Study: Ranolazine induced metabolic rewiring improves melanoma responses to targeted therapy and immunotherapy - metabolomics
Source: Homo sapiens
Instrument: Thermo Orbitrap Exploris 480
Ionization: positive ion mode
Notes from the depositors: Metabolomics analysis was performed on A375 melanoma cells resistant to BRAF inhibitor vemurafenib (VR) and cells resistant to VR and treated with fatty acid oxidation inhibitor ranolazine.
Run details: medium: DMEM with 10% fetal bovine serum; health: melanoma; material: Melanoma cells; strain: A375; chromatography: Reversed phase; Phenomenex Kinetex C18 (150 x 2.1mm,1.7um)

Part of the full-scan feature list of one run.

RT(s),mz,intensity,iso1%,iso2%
282,167.143,4.5e4,-,-
282,171.102,6.5e4,-,-
283,99.014,1.1e5,-,-
284,90.008,9.7e4,-,-
284,88.023,5.9e4,-,-
284,159.102,3.9e4,-,-
285,227.409,8.6e4,-,-
285,90.008,1.1e5,-,-
285,99.014,1.1e5,-,-
285,88.023,6.7e4,-,-
286,152.071,3.8e4,-,-
287,159.963,3.8e4,-,-
287,185.117,4.4e4,-,-
288,90.008,1.0e5,-,-
288,110.522,6.1e4,-,-
288,148.953,3.9e4,-,-
289,227.409,8.7e4,-,-
290,88.023,6.3e4,-,-
290,100.012,3.9e4,-,-
290,171.102,6.1e4,-,-
290,159.965,4.1e4,-,-
291,185.117,4.5e4,-,-
292,227.410,7.5e4,-,-
292,88.023,7.1e4,-,-
292,388.270,3.8e4,-,-
293,99.014,1.0e5,-,-
294,94.546,4.1e4,-,-
295,90.008,1.2e5,-,-
295,99.014,1.2e5,-,-
295,171.102,6.1e4,-,-
295,163.060,3.9e4,-,-
295,88.023,6.7e4,-,-
296,99.014,9.4e4,-,-
298,88.023,7.2e4,-,-
